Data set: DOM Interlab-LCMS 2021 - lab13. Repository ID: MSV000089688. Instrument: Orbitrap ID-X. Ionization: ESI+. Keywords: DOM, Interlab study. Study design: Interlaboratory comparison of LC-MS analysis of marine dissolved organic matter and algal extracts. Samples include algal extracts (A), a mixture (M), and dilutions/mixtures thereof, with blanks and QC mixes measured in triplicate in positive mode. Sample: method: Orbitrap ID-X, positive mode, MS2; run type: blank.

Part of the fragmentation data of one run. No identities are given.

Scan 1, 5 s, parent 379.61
Very strong (>70%)	250.33 232.31
Medium (10-30%)	251.34 287.14 277.17 233.31 288.14
Weak (<10%)	315.16 316.16 379.58 71.16 254.13 173.55 269.11 236.11 173.54 174.04 297.13 192.07 66.33 69.72 311.14 103.40 68.00 174.18 105.14 71.14 155.00 77.94 123.11 110.75 128.24

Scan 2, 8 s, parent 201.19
Very strong (>70%)	132.11
Strong (30-70%)	150.13
Medium (10-30%)	178.16 160.13 116.09 114.08
Weak (<10%)	156.13 134.12 173.17 178.13 133.09 73.01 201.17 57.00 155.14 115.06 91.04 60.10 142.10

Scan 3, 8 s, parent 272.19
Very strong (>70%)	193.10
Strong (30-70%)	85.04 175.07 249.15 221.12
Medium (10-30%)	211.13 231.12 103.07 173.54 203.10 267.18 239.15
Weak (<10%)	221.10 165.08 87.71 147.41 195.39 157.04 131.29 139.91 129.30 152.65 99.98 100.89 169.73 92.24 97.29 99.78 120.17 56.29 57.69

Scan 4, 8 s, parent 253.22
Very strong (>70%)	230.18 212.15
Strong (30-70%)	189.11 132.11
Medium (10-30%)	194.12 150.13 230.16 173.54
Weak (<10%)	126.14 253.22 171.08 173.17 235.19 186.12 202.13 81.15 185.11 253.19 114.08 207.14 127.10 197.31 253.28 188.13 107.19 253.43 78.88 95.18 109.21 89.60 58.22 62.98

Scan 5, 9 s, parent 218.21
Very strong (>70%)	115.09 177.15
Strong (30-70%)	195.18
Medium (10-30%)	55.99 133.11 136.08
Weak (<10%)	218.21 167.15 105.09 173.54 149.12 138.12 154.11 91.04 97.06 208.22 129.08 132.11 154.09 60.10 119.06 108.06 126.09 192.71 137.09 159.12

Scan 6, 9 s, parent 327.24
Very strong (>70%)	263.14
Strong (30-70%)	207.09 264.14
Medium (10-30%)	327.40 235.12 208.09 225.12 245.11 99.08 189.06 281.17 236.11
Weak (<10%)	233.27 246.11 253.14 217.09 281.18 226.12 173.54 175.17 95.11 304.22 282.17 153.22 190.06 327.60 327.58 81.15 245.13 254.14 230.13 171.04 327.48 286.18 126.74 114.08

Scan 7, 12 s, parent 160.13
Very strong (>70%)	132.11
Strong (30-70%)	150.13 114.08 73.01
Medium (10-30%)	57.00 91.04 116.09
Weak (<10%)	60.10 155.14 134.12 71.03 89.06 109.07 160.23 160.13

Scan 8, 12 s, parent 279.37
Very strong (>70%)	279.37
Strong (30-70%)	219.27
Medium (10-30%)	149.17
Weak (<10%)	201.25 216.13 172.09 216.15 198.12 173.55 256.14 57.13 118.08 234.15 261.41 193.11 113.98 152.09 220.28 250.03 238.90 177.16 116.10 85.04 230.89

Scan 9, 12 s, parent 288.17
Very strong (>70%)	227.12
Medium (10-30%)	283.16 255.14 209.09 265.14
Weak (<10%)	250.16 181.07 237.11 173.54 229.17 206.13 199.10 247.20

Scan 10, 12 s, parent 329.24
Very strong (>70%)	265.14
Strong (30-70%)	209.09 237.11
Medium (10-30%)	247.11 227.12 283.16 191.06
Weak (<10%)	255.14 219.08 266.14 288.17 99.08 173.03

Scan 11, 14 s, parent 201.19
Very strong (>70%)	132.10
Strong (30-70%)	150.13
Medium (10-30%)	178.16 160.13 116.09
Weak (<10%)	173.17 134.12 114.08 73.01 156.13 178.13 155.14 60.10 133.09 57.00 201.19 91.04

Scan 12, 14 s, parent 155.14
Very strong (>70%)	114.08 73.01
Strong (30-70%)	91.04
Medium (10-30%)	132.10
Weak (<10%)	109.07 155.31 155.14

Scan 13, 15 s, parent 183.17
Very strong (>70%)	114.08
Strong (30-70%)	132.11
Medium (10-30%)	73.01 160.13 57.00 119.09 142.10 91.04
Weak (<10%)	155.14 142.12 59.99 137.09

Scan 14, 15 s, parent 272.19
Very strong (>70%)	193.10
Strong (30-70%)	85.04 175.07 249.15 221.12
Medium (10-30%)	231.12 211.13 103.07 221.10 203.10
Weak (<10%)	267.18 239.15 173.54 121.10 91.32 249.12 199.75 147.05 255.43 144.14 145.92 75.49 63.50 162.57 79.50 74.23 56.93

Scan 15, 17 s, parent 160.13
Very strong (>70%)	132.11
Strong (30-70%)	150.13
Medium (10-30%)	114.08 73.01 91.04 57.00 116.09
Weak (<10%)	60.10 155.14 71.03 134.12 90.05 160.13 160.23 89.06

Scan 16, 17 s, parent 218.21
Very strong (>70%)	177.15
Strong (30-70%)	115.09
Medium (10-30%)	97.06 55.99 133.11
Weak (<10%)	136.08 195.18 105.09 149.12 167.15 129.08 91.04 208.22 131.10 159.12 190.19 119.06 60.10 154.11 108.06 218.22 136.06

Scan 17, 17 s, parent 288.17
Very strong (>70%)	227.12
Strong (30-70%)	283.16
Medium (10-30%)	255.14 209.09 265.14
Weak (<10%)	237.11 250.16 181.07 229.17 206.13 247.20 173.54 278.18

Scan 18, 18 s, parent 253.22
Very strong (>70%)	212.15
Strong (30-70%)	194.12 132.10
Medium (10-30%)	230.18 171.08 189.11 150.13
Weak (<10%)	126.14 230.16 114.08 212.13 173.54 186.12 95.18 185.11 167.09 193.28 235.37 197.31 235.17 184.10 127.10

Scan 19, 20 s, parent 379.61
Very strong (>70%)	250.33 232.31
Medium (10-30%)	251.34 233.31
Weak (<10%)	287.14 71.16 105.14 173.55 316.16 288.14 315.16 379.58 204.28 173.54 104.99 298.17 277.17 338.15 94.86 77.57

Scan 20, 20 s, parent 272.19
Very strong (>70%)	193.10 211.13 85.04
Strong (30-70%)	267.18 249.15 221.12
Medium (10-30%)	239.15 175.07 103.07 173.54
Weak (<10%)	221.10 183.11 249.13 121.10 268.16 262.19 172.08 145.22 200.45 241.35 67.58 203.35 226.13 104.48 71.20

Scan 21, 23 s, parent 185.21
Very strong (>70%)	85.04
Medium (10-30%)	118.10 103.07 117.09 121.10 144.14
Weak (<10%)	162.17 126.11 121.08 173.54 57.02 134.15 140.13 116.12 139.13

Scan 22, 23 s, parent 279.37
Very strong (>70%)	279.37
Strong (30-70%)	219.27
Medium (10-30%)	149.17 201.25
Weak (<10%)	216.13 216.15 172.09 173.54 198.12 57.13 118.08 239.16 113.98 220.28 197.13 67.12 166.05 71.16 121.22 214.15 179.10 238.19 238.11 79.03 238.14 191.06 110.86

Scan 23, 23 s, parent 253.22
Very strong (>70%)	212.15 230.18
Strong (30-70%)	189.11 132.10
Medium (10-30%)	150.13 194.12 230.16 253.22
Weak (<10%)	126.14 171.08 173.54 185.11 173.17 235.19 95.18 114.08 173.55 193.35 253.19 253.28 184.10 253.39 57.13 155.14 81.15 250.74 245.50 239.01 173.15 184.93 83.33 59.58 177.83 103.74

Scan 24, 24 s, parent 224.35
Very strong (>70%)	114.08
Strong (30-70%)	142.10
Medium (10-30%)	160.13 132.11 98.07 224.35
Weak (<10%)	57.00 93.16 73.01 165.22 91.04 156.13 121.18 138.10 178.13 201.17

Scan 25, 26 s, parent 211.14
Very strong (>70%)	115.09 129.08
Strong (30-70%)	147.11
Medium (10-30%)	126.10 55.99 138.12 147.18 173.54
Weak (<10%)	170.15 170.26 151.22 109.21 137.18 107.19 146.17 97.06 84.04 206.13 105.17 93.16 95.18 211.31 81.15 151.26 71.12 165.20 118.03 109.17 183.32 99.14 72.28 119.15 101.96 112.10 83.96

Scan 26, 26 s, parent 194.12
Very strong (>70%)	112.08
Strong (30-70%)	130.11 194.31 135.18 71.01
Medium (10-30%)	89.04 189.11 58.12
Weak (<10%)	71.03 107.16 173.54 130.15 153.15 194.12 107.07 171.08 89.06 149.21 148.14 109.07 148.17 102.12 153.21 107.11 119.07 118.86

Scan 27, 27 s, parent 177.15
Very strong (>70%)	149.17
Strong (30-70%)	115.09 55.99
Medium (10-30%)	177.15 97.06 91.04 136.08 133.11 121.15 177.27 105.09 93.16
Weak (<10%)	173.54 121.22 60.10 149.24 177.23 73.01 108.06 132.10 114.06 177.34 177.30 91.14 81.15 118.32 57.50 60.08 116.17 95.07 57.62 82.11 60.06 122.09 54.03 119.84

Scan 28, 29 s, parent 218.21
Very strong (>70%)	115.09 177.15
Strong (30-70%)	195.18
Medium (10-30%)	55.99 133.11 136.08 105.09
Weak (<10%)	167.15 218.21 208.22 138.12 154.11 173.54 97.06 149.12 132.10 91.04 129.08 60.10 119.06 154.09 147.11 108.06 123.20 131.10

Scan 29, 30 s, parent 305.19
Very strong (>70%)	254.13
Strong (30-70%)	236.10 164.05 192.07 174.04
Medium (10-30%)	209.09 265.14 277.17 282.15 146.02
Weak (<10%)	264.13 241.11 237.11 227.12 259.14 173.54 196.07 273.45 173.55 198.09 207.08 305.46 224.09 179.05 191.06 179.92 202.42 73.27 305.48 79.12 247.11 233.60 83.00 213.27 68.52 64.80

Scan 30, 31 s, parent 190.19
Very strong (>70%)	149.17
Strong (30-70%)	167.15
Medium (10-30%)	149.12 121.15
Weak (<10%)	190.19 91.04 131.10 73.01 190.31 65.10 121.16 190.27 90.03 173.55 108.06 134.09 126.09 173.54

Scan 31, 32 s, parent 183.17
Very strong (>70%)	114.08
Strong (30-70%)	132.11
Medium (10-30%)	73.01 160.13 57.00 91.04 119.09 142.10
Weak (<10%)	155.14 142.12 59.99 183.17

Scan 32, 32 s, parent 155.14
Very strong (>70%)	114.08 73.01 91.04
Medium (10-30%)	132.10
Weak (<10%)	109.07 155.31 73.15

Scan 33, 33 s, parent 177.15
Very strong (>70%)	149.17 115.09
Strong (30-70%)	55.99
Medium (10-30%)	136.08 97.06 177.15 91.04 177.27 133.11 105.09 173.54 119.06 177.30 121.15
Weak (<10%)	113.09 132.10 76.51 108.06 177.23 64.77 152.45 74.33 97.95 151.84 147.95 74.27

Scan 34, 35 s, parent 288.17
Very strong (>70%)	227.12
Strong (30-70%)	283.16
Medium (10-30%)	255.14 209.09 265.14
Weak (<10%)	237.11 250.16 181.07 206.13 173.55 229.17 247.20

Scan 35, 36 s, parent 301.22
Very strong (>70%)	237.11
Strong (30-70%)	209.09
Medium (10-30%)	255.14 227.12 173.54 232.13 191.06 196.15
Weak (<10%)	173.11 238.14 219.08 260.15 250.16 301.48 214.18 191.14 250.13 116.00 234.15 186.77 220.12 237.15 211.45 268.16 191.26 90.35 80.78 284.55 155.19 196.28 75.25

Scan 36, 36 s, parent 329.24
Very strong (>70%)	283.16 227.12
Strong (30-70%)	255.14 265.14
Medium (10-30%)	209.09 237.11
Weak (<10%)	306.20 250.16 284.17 99.08 288.17 278.18 228.12 247.11 173.54

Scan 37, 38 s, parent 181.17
Very strong (>70%)	117.09
Strong (30-70%)	140.13
Medium (10-30%)	112.08 57.99 130.11
Weak (<10%)	173.54 158.13 71.01 99.06 55.00 121.22 57.02 181.30 107.19 181.27 181.24 79.13

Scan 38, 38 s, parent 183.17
Very strong (>70%)	114.08
Strong (30-70%)	132.11
Medium (10-30%)	73.01 160.13 57.00 142.10 91.04
Weak (<10%)	119.09 155.14 142.12 109.07 183.17

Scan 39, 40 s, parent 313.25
Very strong (>70%)	267.18 249.15
Strong (30-70%)	193.10 221.12 85.04 211.13
Medium (10-30%)	239.15 175.07 268.16 91.14 173.54
Weak (<10%)	291.20 290.21 285.20 231.12 272.19 103.07 216.14 234.17 149.17 203.10 249.13 268.18 250.15 81.15 249.18 174.97 109.21 244.16 262.19 302.32 221.10 145.06 225.21 74.36 74.58

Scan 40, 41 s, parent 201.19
Very strong (>70%)	132.10
Strong (30-70%)	150.13
Medium (10-30%)	178.16 160.13 116.09 173.17 114.08
Weak (<10%)	134.12 73.01 156.13 178.13 155.14 57.00 60.10 201.19 133.09 91.04 142.10
